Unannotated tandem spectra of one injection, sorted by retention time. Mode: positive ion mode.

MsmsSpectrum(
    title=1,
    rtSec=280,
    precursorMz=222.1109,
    peak_list={179.059: 100, 152.048: 17, 207.055: 16, 128.047: 12, 197.077: 11, 153.040: 11, 129.043: 8, 105.068: 7, 105.030: 7, 171.057: 7, 102.032: 6, 119.917: 6, 125.054: 6, 93.953: 6, 178.047: 6, 125.034: 6, 136.019: 5, 130.038: 5, 95.976: 5, 109.100: 4, 166.124: 4, 170.056: 4, 53.938: 4, 118.045: 4, 146.061: 4, 180.060: 4, 96.023: 3, 156.021: 3, 182.138: 3, 134.058: 2}
)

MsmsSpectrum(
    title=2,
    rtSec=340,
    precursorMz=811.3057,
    peak_list={425.132: 100, 426.143: 17, 427.134: 14, 409.156: 9, 162.052: 7, 691.068: 6, 184.063: 6, 628.364: 6, 419.166: 6, 278.987: 6, 138.914: 5, 339.190: 5, 134.996: 5, 326.917: 5, 549.315: 5, 562.825: 5, 133.980: 5, 420.877: 5, 677.185: 5, 365.139: 5, 431.906: 5, 422.260: 4, 196.005: 4, 240.105: 4, 573.934: 4, 415.863: 4, 529.778: 4, 628.842: 4, 249.896: 4, 369.165: 4, 540.623: 4, 404.006: 4, 450.276: 4, 428.139: 4, 429.246: 4, 226.952: 3}
)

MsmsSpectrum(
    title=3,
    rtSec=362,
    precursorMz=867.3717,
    peak_list={453.166: 100, 454.170: 35, 455.168: 13, 457.192: 4, 456.162: 4, 290.090: 2, 437.196: 2, 605.548: 2, 438.223: 2, 443.172: 2, 571.290: 2, 313.986: 2, 453.104: 2, 339.985: 2, 489.069: 2}
)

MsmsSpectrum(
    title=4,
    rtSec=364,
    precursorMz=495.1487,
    peak_list={437.190: 100, 438.196: 29, 437.254: 12, 160.993: 11, 205.052: 11, 234.178: 11, 210.176: 9, 328.259: 9, 231.016: 8, 343.129: 8, 233.136: 8, 264.157: 8, 336.938: 8, 181.023: 7, 317.975: 7, 485.303: 7, 410.247: 7, 356.049: 7, 388.808: 7, 213.080: 7, 367.990: 7, 326.928: 6, 440.889: 6, 476.033: 6, 471.183: 6, 211.071: 6, 439.198: 6, 487.298: 5, 258.872: 4, 381.341: 4, 440.196: 4, 288.915: 4, 397.242: 4, 399.901: 4, 437.722: 4}
)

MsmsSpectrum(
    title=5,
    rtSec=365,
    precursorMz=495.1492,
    peak_list={437.192: 100, 438.191: 27, 439.201: 16, 354.959: 13, 207.007: 12, 356.890: 11, 177.089: 11, 143.000: 11, 243.093: 10, 303.074: 10, 281.820: 10, 375.029: 10, 437.258: 10, 202.102: 9, 279.306: 9, 439.263: 9, 277.064: 8, 119.091: 8, 135.080: 8, 124.987: 8, 185.011: 8, 284.084: 8, 303.129: 8, 453.156: 8, 235.052: 7, 343.141: 7, 382.830: 7, 438.251: 7, 479.136: 7, 213.034: 7, 279.213: 7, 423.132: 6, 282.277: 6, 392.250: 5, 438.124: 5, 471.158: 5}
)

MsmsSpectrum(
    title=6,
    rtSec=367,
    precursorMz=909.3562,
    peak_list={437.194: 100, 438.196: 28, 495.147: 19, 499.164: 19, 496.149: 7, 491.134: 5, 439.194: 5, 492.157: 5, 497.147: 5, 500.168: 4, 406.292: 4, 435.950: 4, 445.872: 3, 434.904: 3, 497.290: 3, 389.770: 3, 455.176: 3, 497.733: 3, 881.207: 3, 312.262: 3, 404.907: 3, 439.247: 3, 119.084: 3, 441.437: 3, 318.990: 3, 493.123: 3, 354.723: 3, 379.702: 3, 398.655: 3, 124.989: 3, 498.603: 2, 182.039: 2, 417.227: 2, 462.149: 2, 498.173: 2, 490.134: 2}
)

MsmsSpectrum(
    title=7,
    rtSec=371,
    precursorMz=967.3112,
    peak_list={437.196: 100, 438.201: 25, 549.301: 18, 276.819: 15, 175.034: 15, 557.330: 15, 437.251: 14, 549.093: 14, 438.992: 14, 549.865: 14, 244.005: 14, 531.001: 14, 726.939: 13, 782.566: 13, 148.958: 13, 528.014: 12, 541.918: 12, 415.211: 12, 907.512: 12, 506.660: 11, 839.753: 11, 873.221: 11, 437.981: 11, 439.184: 11, 511.117: 11, 671.049: 11, 620.228: 11, 628.065: 11, 860.130: 10, 396.153: 10, 404.154: 10, 739.092: 10, 810.890: 10, 927.606: 10, 273.108: 9, 670.061: 9}
)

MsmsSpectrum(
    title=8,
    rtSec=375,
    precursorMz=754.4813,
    peak_list={437.191: 100, 438.192: 36, 184.071: 28, 439.209: 19, 678.268: 15, 395.149: 14, 456.159: 14, 554.799: 14, 256.037: 13, 570.544: 13, 164.004: 12, 173.070: 12, 436.505: 12, 547.156: 12, 244.956: 12, 140.067: 12, 606.062: 11, 672.905: 11, 176.061: 11, 603.124: 11, 402.103: 11, 92.048: 11, 415.211: 11, 694.968: 11, 212.106: 10, 441.052: 10, 318.897: 10, 278.904: 10, 321.993: 10, 650.624: 10, 441.086: 9, 342.129: 9, 582.160: 9, 124.996: 9, 437.898: 9, 740.931: 9}
)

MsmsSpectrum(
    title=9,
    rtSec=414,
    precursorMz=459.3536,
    peak_list={459.355: 100, 107.083: 11, 294.115: 9, 377.346: 8, 419.276: 8, 423.295: 7, 128.949: 7, 162.136: 7, 229.125: 7, 292.090: 7, 269.829: 7, 334.953: 7, 209.123: 6, 143.092: 6, 321.181: 6, 457.158: 6, 346.326: 6, 451.231: 6, 266.898: 6, 285.963: 5, 339.106: 5, 337.358: 5, 313.289: 4, 361.925: 4, 405.250: 4, 295.166: 4, 457.128: 4, 303.905: 4, 417.231: 3}
)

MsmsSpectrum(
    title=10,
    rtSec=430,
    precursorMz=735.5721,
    peak_list={184.071: 100, 591.539: 15, 593.534: 14, 592.532: 11, 184.110: 10, 205.092: 10, 162.047: 9, 261.037: 9, 171.135: 9, 341.299: 8, 340.191: 8, 205.132: 8, 214.840: 8, 549.494: 8, 592.587: 8, 735.569: 7, 168.062: 7, 239.231: 7, 386.887: 7, 465.918: 7, 117.095: 7, 568.666: 7, 240.263: 7, 173.036: 7, 423.022: 6, 599.265: 6, 95.084: 6, 346.982: 6, 371.171: 6, 405.167: 6, 483.293: 6, 266.010: 6, 396.926: 6, 645.075: 6, 362.323: 6, 584.490: 6}
)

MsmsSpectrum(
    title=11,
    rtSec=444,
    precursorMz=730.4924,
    peak_list={184.071: 100, 591.536: 17, 560.371: 12, 379.167: 12, 543.483: 11, 183.996: 11, 112.111: 10, 279.262: 10, 351.119: 10, 185.079: 10, 203.121: 10, 309.287: 10, 369.341: 10, 263.231: 10, 364.277: 10, 586.235: 10, 455.336: 10, 104.110: 10, 254.157: 10, 527.224: 9, 101.090: 9, 285.207: 9, 482.793: 9, 542.483: 9, 667.488: 9, 301.136: 9, 389.306: 9, 451.226: 9, 590.526: 9, 233.185: 9, 244.300: 9, 442.812: 9, 575.307: 9, 526.280: 8, 527.297: 8, 710.233: 8}
)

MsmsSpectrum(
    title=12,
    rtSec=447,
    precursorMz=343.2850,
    peak_list={264.264: 100, 252.269: 22, 265.274: 21, 103.040: 21, 283.257: 18, 253.274: 16, 282.277: 13, 96.073: 13, 184.099: 13, 297.295: 12, 324.320: 12, 269.150: 12, 320.188: 12, 236.851: 11, 184.074: 11, 327.072: 11, 307.290: 10, 261.084: 10, 173.054: 10, 341.232: 10, 279.226: 9, 301.136: 9, 217.077: 9, 341.177: 9, 327.280: 8, 247.233: 8, 296.298: 8, 198.140: 8, 297.260: 7, 297.178: 7, 266.862: 6}
)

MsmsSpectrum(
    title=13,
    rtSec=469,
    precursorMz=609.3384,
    peak_list={609.337: 100, 184.072: 27, 425.394: 15, 439.397: 11, 291.089: 11, 413.289: 11, 87.042: 10, 177.128: 10, 86.092: 10, 471.391: 10, 208.124: 10, 178.127: 9, 374.202: 9, 313.272: 9, 527.453: 9, 240.234: 9, 339.289: 9, 373.833: 9, 260.163: 9, 253.160: 8, 88.039: 8, 301.139: 8, 427.399: 8, 155.106: 8, 194.111: 8, 297.281: 8, 351.246: 8, 230.108: 8, 469.403: 8, 549.334: 8, 341.288: 7, 183.797: 7, 500.281: 7, 506.378: 7, 106.045: 7, 194.031: 7}
)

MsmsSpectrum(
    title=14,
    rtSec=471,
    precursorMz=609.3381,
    peak_list={609.339: 100, 184.067: 25, 425.396: 22, 82.941: 15, 133.088: 14, 202.108: 14, 173.025: 14, 95.082: 13, 205.095: 13, 395.232: 13, 104.105: 13, 96.085: 12, 154.077: 12, 434.323: 12, 48.931: 12, 575.288: 12, 89.063: 11, 271.039: 11, 138.907: 11, 335.364: 11, 196.866: 11, 264.177: 11, 504.193: 11, 177.086: 11, 208.100: 10, 430.970: 10, 196.036: 10, 221.141: 10, 467.387: 10, 477.327: 10, 143.071: 9, 168.154: 9, 124.998: 9, 166.183: 9, 578.511: 9, 162.045: 9}
)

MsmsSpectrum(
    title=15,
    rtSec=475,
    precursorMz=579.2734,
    peak_list={579.276: 100, 561.267: 15, 163.147: 14, 290.919: 14, 225.123: 13, 141.071: 13, 184.070: 12, 338.948: 11, 149.051: 11, 152.075: 11, 225.096: 11, 427.185: 11, 439.414: 11, 440.405: 11, 184.123: 10, 213.123: 10, 478.400: 10, 321.241: 10, 326.939: 10, 335.211: 10, 210.185: 9, 226.039: 9, 463.192: 9, 408.402: 9, 143.080: 8, 159.072: 8, 152.007: 8, 565.295: 8, 365.143: 8, 226.252: 8, 270.309: 8, 562.278: 8, 224.101: 7, 332.320: 7, 250.107: 7, 302.144: 7}
)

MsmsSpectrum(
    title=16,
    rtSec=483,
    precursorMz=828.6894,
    peak_list={184.072: 100, 264.267: 19, 630.614: 13, 687.630: 12, 631.615: 11, 252.262: 8, 107.083: 7, 265.283: 6, 647.600: 5, 98.057: 5, 542.533: 4, 625.671: 4, 175.094: 4, 104.108: 4, 279.279: 4, 185.084: 4, 218.920: 4, 487.263: 4, 282.287: 4, 552.497: 4, 634.673: 4, 444.323: 4, 648.624: 4, 690.640: 4, 108.984: 4, 385.384: 4, 711.521: 4, 770.483: 4, 826.617: 4, 779.959: 4, 813.699: 4, 347.296: 4, 376.312: 4, 313.271: 4, 247.236: 4, 632.487: 4}
)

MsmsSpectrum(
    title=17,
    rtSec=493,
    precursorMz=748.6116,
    peak_list={184.072: 100, 605.544: 16, 604.536: 15, 603.534: 15, 648.612: 10, 185.071: 8, 204.082: 8, 313.267: 8, 138.900: 8, 746.672: 8, 568.498: 7, 554.311: 7, 183.201: 7, 475.968: 7, 109.098: 7, 92.879: 7, 417.958: 7, 422.048: 7, 165.162: 6, 210.044: 6, 742.543: 6, 175.149: 6, 709.528: 6, 201.159: 6, 565.469: 6, 575.523: 6, 449.707: 6, 310.301: 6, 328.886: 5, 426.327: 5, 566.500: 5, 633.597: 5, 630.441: 5, 630.623: 5, 651.506: 5, 578.395: 5}
)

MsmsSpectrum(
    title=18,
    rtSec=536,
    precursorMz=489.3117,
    peak_list={489.309: 100, 210.182: 29, 307.102: 14, 115.983: 11, 363.165: 11, 201.053: 9, 304.797: 9, 147.113: 9, 348.290: 8, 112.031: 7, 308.114: 7, 455.328: 7, 200.062: 7, 403.005: 7, 486.348: 7, 219.141: 7, 230.914: 7, 239.148: 6, 265.216: 6, 313.184: 6, 388.323: 6, 474.429: 6, 267.071: 6, 487.330: 6, 204.919: 6, 294.331: 6, 327.277: 6, 251.043: 6, 309.106: 6, 269.066: 6, 423.316: 6, 389.319: 5, 443.315: 5, 445.242: 5, 276.179: 5, 391.196: 5}
)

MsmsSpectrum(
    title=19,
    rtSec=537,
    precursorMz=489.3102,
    peak_list={489.311: 100, 210.187: 27, 487.358: 12, 289.115: 11, 199.062: 11, 111.075: 10, 173.049: 10, 227.201: 10, 223.096: 10, 471.283: 10, 152.066: 9, 277.084: 9, 233.071: 9, 251.089: 9, 487.228: 9, 307.107: 9, 414.871: 9, 280.297: 8, 455.429: 8, 363.178: 8, 184.074: 8, 182.838: 7, 147.113: 7, 471.335: 7, 321.284: 7, 199.112: 7, 363.212: 7, 374.302: 7, 201.044: 6, 369.234: 6, 445.397: 6, 137.002: 6, 356.177: 6, 101.068: 6, 185.125: 6, 107.089: 6}
)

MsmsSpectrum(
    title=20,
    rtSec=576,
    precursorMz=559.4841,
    peak_list={250.176: 100, 250.206: 13, 251.177: 13, 107.087: 12, 89.061: 11, 285.923: 11, 159.132: 10, 166.086: 10, 420.201: 9, 97.105: 9, 148.084: 9, 140.062: 8, 291.153: 8, 120.078: 8, 310.823: 8, 511.329: 8, 133.056: 8, 147.856: 8, 177.106: 8, 501.287: 8, 236.209: 8, 229.137: 7, 272.973: 7, 441.332: 7, 557.591: 7, 139.069: 7, 263.163: 7, 214.114: 7, 484.363: 7, 137.004: 6, 541.539: 6, 65.969: 6, 395.185: 6, 557.316: 6, 283.270: 6, 304.155: 6}
)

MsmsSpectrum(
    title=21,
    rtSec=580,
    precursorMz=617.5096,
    peak_list={617.511: 100, 615.580: 16, 573.387: 8, 259.247: 8, 111.111: 7, 341.297: 7, 149.131: 7, 207.995: 6, 597.401: 6, 528.343: 6, 615.468: 6, 560.018: 6, 558.363: 6, 225.123: 6, 133.084: 6, 517.551: 6, 571.290: 6, 133.105: 5, 177.109: 5, 313.194: 5, 469.356: 5, 265.163: 5, 266.246: 5, 213.112: 5, 339.282: 5, 375.252: 5, 419.394: 5, 425.974: 5, 615.731: 5, 358.311: 5, 553.311: 5, 609.198: 5, 392.238: 5, 335.269: 4, 265.138: 4, 297.874: 4}
)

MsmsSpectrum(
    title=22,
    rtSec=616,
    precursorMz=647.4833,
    peak_list={264.265: 100, 647.480: 44, 282.275: 25, 335.217: 18, 265.272: 17, 333.197: 13, 252.272: 12, 229.273: 12, 115.073: 11, 103.038: 11, 375.283: 11, 298.046: 11, 164.004: 10, 644.582: 10, 247.129: 10, 454.225: 10, 247.161: 10, 368.387: 9, 644.531: 9, 186.882: 9, 242.870: 9, 389.271: 9, 104.074: 9, 645.562: 9, 372.366: 8, 612.583: 8, 111.075: 8, 133.081: 8, 243.229: 8, 271.222: 8, 341.192: 8, 597.275: 8, 631.607: 8, 250.180: 8, 255.229: 8, 253.277: 8}
)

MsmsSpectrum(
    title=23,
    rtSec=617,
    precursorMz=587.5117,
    peak_list={250.177: 100, 251.178: 14, 242.208: 4, 97.101: 3, 360.336: 3, 161.130: 3, 126.016: 3, 399.171: 3, 251.106: 3, 425.395: 3, 252.182: 3, 189.145: 3, 234.124: 3, 177.087: 3, 176.112: 3, 363.240: 3, 426.402: 3, 453.968: 2, 253.104: 2, 546.358: 2, 570.997: 2, 80.944: 2, 160.938: 2, 249.747: 2, 268.284: 2, 545.424: 2, 585.394: 2, 402.917: 2, 409.291: 2, 527.390: 2, 128.082: 2, 393.311: 2, 207.156: 2, 249.304: 2, 120.977: 2}
)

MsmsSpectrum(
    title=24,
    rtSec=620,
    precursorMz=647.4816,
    peak_list={264.269: 100, 647.482: 76, 282.278: 51, 252.265: 24, 645.614: 24, 265.277: 24, 645.459: 23, 632.642: 22, 391.237: 22, 413.302: 20, 573.501: 17, 184.074: 16, 113.132: 15, 221.132: 13, 222.126: 13, 333.209: 13, 628.564: 13, 151.013: 13, 247.158: 13, 191.184: 12, 337.231: 12, 109.098: 12, 499.392: 12, 508.456: 12, 644.478: 12, 253.277: 12, 305.317: 12, 554.439: 12, 211.198: 11, 256.922: 11, 269.137: 11, 372.208: 11, 645.500: 11, 412.897: 11, 121.094: 10, 644.659: 10}
)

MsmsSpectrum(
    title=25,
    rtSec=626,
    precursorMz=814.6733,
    peak_list={184.070: 100, 264.264: 31, 616.593: 22, 185.075: 15, 175.131: 15, 265.270: 12, 207.992: 11, 618.609: 11, 617.610: 9, 233.170: 8, 634.617: 8, 797.672: 8, 635.609: 7, 675.624: 7, 203.183: 7, 247.242: 7, 190.102: 6, 166.060: 6, 222.108: 6, 282.327: 6, 135.119: 6, 633.567: 6, 235.098: 6, 251.120: 6, 455.208: 6, 622.631: 6, 604.585: 6, 131.034: 5, 161.112: 5, 123.114: 5, 441.290: 5, 619.604: 5, 661.448: 5, 325.283: 5, 366.116: 5, 384.255: 5}
)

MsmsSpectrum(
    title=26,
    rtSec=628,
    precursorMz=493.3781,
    peak_list={405.327: 100, 433.321: 96, 451.333: 59, 365.163: 30, 452.335: 27, 253.044: 23, 406.330: 22, 434.324: 20, 309.104: 18, 283.268: 16, 435.326: 15, 313.727: 15, 188.067: 14, 215.785: 14, 404.712: 14, 348.314: 13, 196.092: 13, 265.142: 13, 323.156: 13, 181.071: 12, 283.807: 12, 286.809: 12, 343.828: 12, 405.384: 12, 91.051: 11, 105.001: 11, 444.816: 11, 226.240: 11, 294.987: 11, 145.867: 11, 147.116: 11, 254.048: 11, 406.397: 11, 447.444: 11, 171.068: 11, 244.845: 11}
)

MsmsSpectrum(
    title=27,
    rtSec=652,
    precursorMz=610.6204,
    peak_list={310.308: 100, 313.273: 45, 282.279: 42, 299.305: 37, 311.316: 28, 327.337: 25, 281.292: 22, 301.266: 17, 258.303: 16, 383.336: 16, 265.253: 16, 132.097: 16, 337.271: 15, 231.218: 15, 94.071: 15, 121.096: 15, 146.087: 15, 267.187: 14, 284.828: 14, 365.230: 14, 203.129: 14, 226.949: 14, 238.245: 13, 607.465: 13, 575.497: 13, 594.440: 13, 607.589: 13, 133.081: 13, 184.209: 13, 245.230: 13, 115.077: 12, 339.291: 12, 589.497: 12, 149.046: 12, 167.101: 12, 283.278: 12}
)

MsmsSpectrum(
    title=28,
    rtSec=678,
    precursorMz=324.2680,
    peak_list={324.270: 100, 112.020: 17, 99.016: 14, 292.161: 13, 97.060: 12, 309.300: 11, 154.067: 10, 226.147: 10, 133.104: 10, 142.067: 9, 202.057: 8, 238.168: 8, 226.096: 7, 162.110: 7, 126.051: 5, 182.089: 5}
)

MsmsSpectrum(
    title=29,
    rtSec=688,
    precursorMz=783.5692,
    peak_list={184.074: 100, 146.980: 84, 781.552: 56, 723.490: 55, 721.478: 42, 780.550: 38, 147.988: 27, 783.578: 26, 722.476: 25, 599.507: 25, 124.085: 24, 575.503: 23, 781.596: 21, 645.535: 20, 600.505: 18, 597.487: 17, 175.165: 17, 724.482: 16, 598.501: 16, 87.046: 15, 117.110: 15, 576.495: 14, 175.132: 14, 214.078: 14, 164.007: 14, 264.253: 14, 215.129: 14, 511.475: 14, 417.233: 13, 598.554: 13, 139.154: 13, 171.102: 13, 291.208: 13, 601.537: 13, 647.416: 13, 227.118: 13}
)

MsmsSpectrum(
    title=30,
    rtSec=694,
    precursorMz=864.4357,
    peak_list={864.433: 100, 119.083: 88, 429.253: 53, 430.250: 34, 111.050: 27, 431.254: 26, 283.079: 25, 550.490: 23, 575.298: 23, 117.097: 23, 206.109: 23, 253.125: 22, 295.120: 22, 501.415: 21, 561.449: 21, 856.932: 21, 87.043: 21, 87.870: 21, 236.050: 21, 473.841: 21, 666.462: 21, 258.150: 20, 618.571: 20, 860.987: 20, 706.963: 20, 173.093: 19, 178.969: 19, 444.403: 19, 117.079: 19, 458.152: 19, 120.086: 18, 806.638: 18, 295.081: 18, 646.553: 18, 304.987: 18, 589.478: 18}
)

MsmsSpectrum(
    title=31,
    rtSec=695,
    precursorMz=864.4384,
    peak_list={864.437: 100, 119.085: 53, 430.248: 35, 120.088: 34, 429.248: 29, 428.255: 24, 575.307: 21, 121.091: 18, 111.041: 16, 539.280: 15, 136.082: 15, 189.112: 15, 549.489: 15, 808.568: 15, 104.060: 14, 349.285: 14, 233.179: 14, 782.552: 14, 180.006: 14, 229.129: 14, 313.236: 14, 339.330: 14, 87.043: 13, 302.898: 13, 646.561: 13, 171.135: 12, 574.313: 12, 93.069: 12, 131.030: 12, 186.092: 12, 459.793: 12, 797.048: 12, 806.548: 12, 326.727: 12, 109.096: 11, 329.146: 11}
)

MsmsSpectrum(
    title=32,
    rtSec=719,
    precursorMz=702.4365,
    peak_list={645.368: 100, 184.073: 78, 646.366: 43, 123.845: 12, 576.491: 12, 123.119: 11, 625.401: 11, 333.195: 10, 588.530: 10, 700.581: 10, 129.092: 10, 200.065: 10, 227.052: 9, 299.060: 9, 319.222: 9, 631.505: 9, 205.195: 9, 203.142: 9, 313.174: 9, 386.333: 9, 663.375: 9, 359.044: 9, 371.118: 9, 456.934: 9, 600.405: 8, 185.070: 8, 200.141: 8, 476.313: 8, 176.141: 8, 563.856: 8, 587.586: 8, 589.529: 8, 149.097: 8, 247.156: 8, 260.187: 8, 621.008: 8}
)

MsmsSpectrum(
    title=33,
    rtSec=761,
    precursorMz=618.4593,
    peak_list={560.500: 100, 615.587: 24, 561.506: 17, 616.580: 14, 87.041: 13, 275.285: 12, 563.497: 11, 251.263: 11, 504.280: 10, 219.033: 10, 615.201: 10, 458.269: 10, 186.120: 9, 560.608: 9, 226.947: 9, 301.068: 9, 216.924: 9, 615.448: 9, 287.004: 9, 401.184: 9, 446.393: 9, 615.546: 9, 309.323: 8, 327.289: 8, 378.321: 8, 386.211: 8, 309.274: 8, 574.532: 8, 352.295: 8, 557.044: 8, 264.262: 8, 269.256: 7, 382.330: 7, 536.446: 7, 574.356: 7, 231.153: 7}
)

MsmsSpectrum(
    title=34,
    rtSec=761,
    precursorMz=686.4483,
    peak_list={560.504: 100, 561.505: 39, 562.515: 23, 619.524: 17, 686.451: 12, 371.309: 11, 199.208: 9, 591.374: 9, 223.070: 9, 157.096: 9, 284.252: 9, 563.515: 9, 207.034: 8, 359.028: 8, 647.385: 8, 87.037: 8, 117.052: 8, 155.012: 8, 317.013: 8, 317.206: 8, 133.082: 8, 309.284: 8, 447.293: 8, 351.295: 7, 495.258: 7, 95.088: 7, 125.070: 7, 235.126: 7, 381.312: 7, 684.573: 7, 560.642: 7, 616.558: 7, 157.116: 6, 480.958: 6, 623.354: 6, 632.545: 6}
)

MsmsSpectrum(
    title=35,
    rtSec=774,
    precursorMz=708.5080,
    peak_list={551.325: 100, 607.388: 52, 495.261: 47, 663.454: 46, 552.323: 42, 664.453: 22, 608.395: 22, 551.027: 20, 553.333: 17, 257.112: 17, 496.264: 16, 282.280: 16, 552.403: 16, 666.529: 14, 186.118: 14, 609.388: 13, 664.534: 13, 384.149: 13, 453.246: 13, 551.422: 13, 164.009: 13, 424.366: 12, 514.808: 12, 705.421: 12, 184.076: 12, 311.290: 12, 174.015: 12, 231.139: 12, 560.490: 12, 613.522: 11, 639.480: 11, 264.260: 11, 529.270: 11, 97.065: 11, 611.514: 11, 679.540: 11}
)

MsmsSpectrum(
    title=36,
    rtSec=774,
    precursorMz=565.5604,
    peak_list={282.276: 100, 310.309: 88, 281.291: 41, 327.334: 31, 376.311: 18, 311.306: 18, 478.982: 17, 282.313: 17, 310.360: 15, 420.489: 15, 161.099: 13, 231.055: 13, 373.294: 13, 158.959: 13, 264.268: 13, 563.173: 13, 563.583: 13, 522.568: 13, 90.977: 13, 140.903: 13, 215.031: 13, 235.173: 13, 527.414: 12, 197.122: 12, 299.298: 12, 226.945: 12, 283.319: 12, 87.040: 12, 265.266: 12, 479.421: 12, 479.517: 12, 184.112: 11, 341.173: 11, 493.555: 11, 562.352: 11, 340.149: 11}
)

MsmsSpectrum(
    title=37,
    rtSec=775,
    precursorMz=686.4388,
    peak_list={686.438: 100, 560.499: 10, 553.333: 8, 609.393: 8, 552.317: 8, 117.090: 6, 554.337: 6, 561.497: 5, 497.272: 5, 498.276: 5, 397.017: 4, 415.240: 3, 215.166: 3, 684.633: 3, 671.277: 3, 171.010: 3, 496.266: 3, 512.836: 3, 542.483: 3, 556.543: 3, 641.771: 3, 616.921: 3, 306.733: 3, 364.175: 3, 370.355: 3, 683.332: 3, 135.020: 3, 325.270: 3, 402.957: 3, 547.561: 3, 606.003: 3, 216.922: 3, 383.360: 3, 216.963: 3, 611.402: 3, 671.673: 3}
)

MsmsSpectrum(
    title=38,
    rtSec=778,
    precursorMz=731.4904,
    peak_list={686.438: 100, 687.439: 79, 688.444: 25, 184.073: 19, 685.430: 11, 689.455: 8, 157.123: 7, 687.538: 6, 233.166: 5, 663.453: 5, 687.574: 5, 177.116: 5, 87.041: 5, 262.178: 4, 589.542: 4, 111.961: 4, 176.064: 4, 684.225: 4, 496.261: 4, 137.004: 4, 144.121: 4, 509.514: 4, 133.086: 4, 181.079: 4, 260.237: 4, 164.007: 4, 510.242: 4, 562.510: 4, 605.486: 3, 163.147: 3, 261.168: 3, 304.981: 3, 660.478: 3, 705.447: 3, 710.573: 3, 727.519: 3}
)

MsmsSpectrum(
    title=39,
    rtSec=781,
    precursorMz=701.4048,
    peak_list={184.071: 100, 701.411: 35, 185.070: 13, 157.125: 12, 632.564: 11, 87.042: 11, 191.137: 10, 503.515: 10, 120.966: 10, 274.203: 10, 552.353: 9, 311.293: 9, 105.070: 9, 393.243: 9, 158.128: 9, 322.872: 9, 336.034: 9, 685.430: 9, 291.211: 8, 634.571: 8, 320.259: 8, 190.124: 8, 398.372: 8, 698.941: 8, 350.155: 8, 117.084: 7, 699.614: 7, 519.670: 7, 572.216: 7, 632.517: 7, 192.012: 7, 525.473: 7, 577.517: 7, 698.620: 7, 697.733: 7, 181.042: 6}
)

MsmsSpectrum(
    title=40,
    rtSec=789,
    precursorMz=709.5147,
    peak_list={663.449: 100, 607.390: 85, 551.326: 64, 495.266: 48, 664.455: 37, 552.329: 28, 184.074: 26, 608.391: 23, 496.269: 23, 553.326: 11, 185.073: 11, 665.454: 10, 651.493: 10, 439.191: 9, 159.118: 9, 673.045: 9, 496.359: 9, 707.424: 9, 607.274: 9, 361.128: 9, 363.156: 8, 164.005: 8, 227.198: 8, 591.523: 8, 692.911: 8, 707.467: 8, 352.895: 8, 147.079: 7, 218.906: 7, 208.937: 7, 185.992: 7, 200.963: 7, 260.173: 7, 348.253: 7, 498.266: 7, 568.069: 7}
)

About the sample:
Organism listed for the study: Homo sapiens
Mass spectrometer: maXis
Study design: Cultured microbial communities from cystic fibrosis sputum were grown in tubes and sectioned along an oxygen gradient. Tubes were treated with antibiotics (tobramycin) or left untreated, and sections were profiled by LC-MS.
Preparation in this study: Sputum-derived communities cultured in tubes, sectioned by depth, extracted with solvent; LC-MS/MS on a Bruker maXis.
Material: sputum culture section
Treatment: untreated
Dataset: 3D WinCF Tubes
